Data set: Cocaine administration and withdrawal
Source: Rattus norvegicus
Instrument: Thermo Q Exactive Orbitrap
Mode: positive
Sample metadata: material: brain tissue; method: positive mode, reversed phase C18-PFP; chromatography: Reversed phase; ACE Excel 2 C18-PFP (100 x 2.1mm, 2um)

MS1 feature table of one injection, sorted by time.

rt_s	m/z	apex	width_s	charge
361	270.9	5.7e4	5	-
361	531.9	4.7e4	2	-
361	315.9	3.3e4	14	-
361	535.6	3.1e4	5	-
361	274.7	1.2e5	5	-
361	334.7	9.7e4	4	-
361	254.8	9.7e4	15	-
361	282.0	9.0e4	3	-
361	251.1	7.9e4	16	-
361	273.0	5.9e4	4	-
361	312.9	5.3e4	8	-
361	242.9	4.5e4	16	-
361	382.8	4.5e4	3	-
361	191.2	4.2e4	16	-
361	302.7	4.1e4	5	-
361	552.1	3.8e4	2	-
361	286.0	3.5e4	4	-
361	306.7	3.3e4	3	-
361	605.2	3.3e4	9	-
361	533.1	3.2e4	2	-
361	318.8	3.1e4	9	-
361	577.3	3.0e4	3	-
361	297.0	2.9e4	4	-
361	681.3	2.8e4	4	-
361	324.7	2.8e4	8	-
361	398.9	2.8e4	6	-
361	578.3	2.8e4	2	1
361	317.6	2.7e4	6	-
361	388.1	2.7e4	18	-
361	267.1	2.7e4	5	-
361	358.8	2.7e4	2	-
361	537.1	2.7e4	10	-
361	336.9	2.7e4	5	-
361	311.0	2.7e4	5	-
361	657.7	2.6e4	2	-
361	442.2	2.6e4	8	-
361	634.3	2.6e4	6	-
361	314.6	9.1e4	6	-
361	200.1	9.0e4	6	-
361	300.0	8.3e4	3	-
361	242.5	7.1e4	3	-
361	300.8	5.1e4	5	-
361	160.3	4.8e4	9	-
361	299.1	4.4e4	3	-
361	254.2	3.9e4	5	-
361	249.0	3.7e4	4	-
361	306.2	3.5e4	5	-
361	229.1	3.5e4	5	-
361	391.0	3.4e4	4	-
361	231.0	3.0e4	6	-
361	246.9	2.8e4	4	-
361	377.0	2.6e4	5	-
361	430.7	2.6e4	4	-
361	261.1	2.6e4	9	-
362	287.5	7.0e4	3	-
362	408.9	5.8e4	3	-
362	394.4	4.4e4	6	-
362	192.1	3.7e4	4	-
362	322.9	3.6e4	13	-
362	568.0	3.5e4	9	-
362	554.1	3.5e4	3	1
362	262.1	3.3e4	6	-
362	536.1	3.0e4	7	-
362	389.0	2.6e4	14	-
362	313.9	7.9e4	6	-
362	262.8	6.7e4	4	-
362	424.7	4.2e4	4	-
362	469.0	2.6e4	6	-
363	317.9	3.0e4	10	-
363	276.0	2.7e4	25	-
363	179.1	2.7e4	6	-
363	233.1	2.6e4	26	-
363	96.2	6.7e4	10	-
363	636.3	5.4e4	12	-
363	286.7	3.9e4	4	-
363	593.4	3.7e4	5	-
363	376.2	3.3e4	13	-
363	230.2	2.8e4	8	-
363	308.8	2.7e4	4	-
363	296.4	3.1e4	5	-
363	601.8	2.7e4	6	-
364	284.9	3.3e4	15	-
364	370.4	3.7e4	16	-
364	568.4	3.6e4	3	-
364	564.5	3.3e4	4	-
364	802.7	3.1e4	2	-
365	412.8	1.0e5	4	-
365	872.5	5.7e4	15	-
365	604.4	5.5e4	13	-
365	665.5	5.2e4	13	-
365	643.2	4.9e4	14	-
365	924.5	4.7e4	13	-
365	568.9	3.5e4	5	-
365	670.2	3.3e4	14	-
365	886.5	3.3e4	14	-
365	179.5	3.1e4	4	-
365	692.3	2.9e4	8	-
365	694.1	2.8e4	7	-
365	590.6	2.7e4	9	-
365	756.3	2.7e4	9	1
365	898.5	9.0e4	12	1
365	666.3	7.9e4	12	-
365	414.7	7.2e4	2	-
365	607.6	5.4e4	6	-
365	658.2	5.3e4	8	-
365	393.1	3.7e4	4	-
365	591.3	3.5e4	12	-
365	663.3	2.8e4	2	-
365	494.7	2.7e4	6	-
365	302.5	2.6e4	4	-
365	691.7	2.6e4	4	-
366	410.3	6.0e4	5	-
366	489.3	3.0e4	3	-
366	566.5	2.9e4	6	-
366	642.1	1.1e5	8	-
366	823.5	8.6e4	15	1
366	300.2	7.6e4	13	-
366	609.4	7.5e4	16	-
366	638.3	4.8e4	10	-
366	402.0	4.6e4	2	-
366	218.1	4.1e4	36	-
366	659.3	3.9e4	6	-
366	717.5	3.3e4	3	-
366	402.9	2.9e4	5	-
366	95.7	2.9e4	5	-
366	592.3	2.6e4	15	-
367	606.4	4.0e4	15	-
367	831.7	3.0e4	7	-
367	637.3	2.8e4	5	-
367	667.5	8.1e4	5	-
367	338.4	6.6e4	4	-
367	354.9	3.2e4	4	-
367	339.4	2.9e4	4	-
368	378.3	2.8e4	12	-
369	256.2	4.1e4	9	-
369	700.2	3.8e4	5	1
369	267.1	3.3e4	11	-
369	684.2	2.6e4	13	-
370	423.1	4.9e4	4	-
370	875.5	4.5e4	13	-
370	369.4	8.0e4	14	-
370	314.1	5.8e4	5	-
370	611.3	4.5e4	12	-
370	925.5	2.8e4	14	-
370	391.1	2.7e4	16	-
371	300.6	8.2e4	5	-
371	602.4	4.5e4	12	1
371	268.0	3.8e4	8	-
371	874.5	7.9e4	12	-
371	610.3	7.0e4	17	-
371	104.3	6.3e4	12	-
371	669.1	6.2e4	12	-
371	605.4	3.7e4	5	-
371	232.1	3.5e4	9	-
371	283.9	3.3e4	10	-
371	876.5	2.9e4	14	-
372	281.3	4.0e4	14	-
372	301.0	3.9e4	13	-
372	254.1	3.3e4	14	-
372	312.9	3.3e4	12	-
372	689.3	2.8e4	6	-
372	640.3	2.7e4	4	-
372	237.1	3.3e4	22	-
372	900.5	3.3e4	15	-
372	596.3	2.8e4	16	-
372	302.0	2.7e4	15	-
373	141.2	8.2e4	10	-
373	234.0	5.1e4	21	-
373	639.3	2.9e4	14	-
374	313.8	4.7e4	3	-
374	423.1	4.7e4	2	1
374	641.6	4.6e4	5	-
375	212.1	9.3e4	8	-
375	282.1	6.7e4	3	-
375	253.0	3.8e4	21	-
375	332.7	3.4e4	4	-
375	320.8	2.9e4	10	-
375	174.1	8.1e4	4	-
375	105.0	7.9e4	3	-
375	202.0	5.2e4	49	-
375	279.0	4.9e4	25	-
376	206.0	6.1e4	16	-
376	220.1	5.3e4	11	-
376	286.9	3.7e4	12	-
376	219.0	2.7e4	22	-
376	297.1	3.7e4	17	-
376	235.1	3.1e4	11	-
376	259.8	3.0e4	13	-
376	271.8	2.8e4	4	-
377	252.0	3.1e4	5	-
377	84.2	3.0e4	10	-
377	266.0	2.8e4	14	-
377	246.0	2.7e4	8	-
377	304.0	2.6e4	14	-
377	98.0	5.3e4	13	-
377	280.0	3.7e4	16	-
377	285.9	3.4e4	6	-
378	295.8	5.2e4	7	-
378	123.2	3.9e4	11	-
378	221.1	3.5e4	12	-
378	302.9	3.2e4	5	-
378	281.0	3.1e4	6	-
378	250.0	2.8e4	18	-
378	295.0	1.0e5	4	-
378	216.2	3.8e4	10	-
378	293.1	2.8e4	7	-
378	340.1	2.7e4	9	-
379	292.9	3.5e4	11	-
379	309.8	2.9e4	18	-
380	223.9	5.1e4	14	-
380	299.9	5.0e4	15	-
380	308.9	3.6e4	15	-
380	225.0	3.1e4	8	-
382	209.2	9.2e4	18	-
382	193.2	4.6e4	20	-
383	293.9	2.9e4	12	-
383	95.6	9.4e4	8	-
391	212.0	4.3e4	4	-
391	210.8	7.4e4	25	-
393	95.6	4.1e4	7	-
